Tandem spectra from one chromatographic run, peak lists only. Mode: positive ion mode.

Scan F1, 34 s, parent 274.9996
165.0662 (999), 82.9449 (384), 119.0730 (276), 257.9969 (129), 118.0650 (125), 164.0264 (114), 146.0601 (49), 145.0520 (46), 148.0750 (42)

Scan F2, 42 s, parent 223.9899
162.9941 (999), 190.9891 (996), 218.9841 (979), 134.9991 (959), 153.0097 (438), 173.0299 (248), 116.9886 (120), 145.0347 (100), 70.0652 (81), 200.9737 (63)

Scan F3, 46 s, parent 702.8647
226.9573 (999), 158.9678 (391), 90.9786 (310), 362.9356 (193), 226.9294 (97), 430.9255 (89), 90.9715 (53)

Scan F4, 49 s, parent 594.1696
252.0517 (999), 365.1059 (777), 203.0531 (182), 185.0425 (102), 148.0042 (58)

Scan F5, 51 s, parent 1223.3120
261.0380 (999), 279.0486 (253), 127.0391 (250), 145.0493 (167), 325.1157 (166), 225.0170 (151), 163.0605 (99), 365.1059 (85), 361.2967 (60), 210.7665 (59)

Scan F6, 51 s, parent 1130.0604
429.9365 (999), 309.8937 (557), 411.9261 (448), 591.9884 (440), 370.9236 (259), 331.9590 (248), 211.9164 (198), 275.9935 (171), 229.9271 (156), 313.9490 (151)

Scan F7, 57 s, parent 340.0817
131.0468 (999), 85.0406 (845), 181.0633 (729), 84.0453 (530), 113.0359 (506), 130.0515 (451), 155.0836 (439), 193.0305 (293), 199.0743 (235), 76.0400 (221)

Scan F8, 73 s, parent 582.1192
257.0245 (999), 254.1611 (451), 308.0915 (269), 179.0483 (235), 178.0417 (185), 245.0244 (183), 162.0217 (158), 130.0648 (117), 233.0594 (85), 76.0213 (79)

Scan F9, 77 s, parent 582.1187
257.0244 (999), 308.0912 (291), 179.0486 (244), 178.0419 (183), 245.0243 (178), 162.0220 (151), 76.0215 (103), 130.0651 (102), 233.0592 (81), 254.1611 (67)

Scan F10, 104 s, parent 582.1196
257.0247 (999), 308.0917 (308), 179.0487 (264), 178.0421 (196), 245.0246 (185), 162.0221 (166), 130.0652 (109), 76.0215 (105), 233.0596 (87), 221.0478 (43)

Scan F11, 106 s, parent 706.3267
518.2588 (999), 282.1521 (429), 199.1125 (280), 231.1035 (278), 181.1015 (241), 429.2101 (237), 203.1077 (211), 171.1167 (202), 201.0919 (168), 264.1407 (150)

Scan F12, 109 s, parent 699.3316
414.2069 (999), 244.1334 (469), 339.1722 (192), 171.0790 (136), 301.1563 (120), 169.0997 (104), 167.0841 (92), 311.1772 (90), 86.0611 (79), 127.0886 (74)

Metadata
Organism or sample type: Escherichia coli
Mass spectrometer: Orbitrap ID-X
Extract: XAD resin
Method: Orbitrap ID-X LC-MS/MS
Study: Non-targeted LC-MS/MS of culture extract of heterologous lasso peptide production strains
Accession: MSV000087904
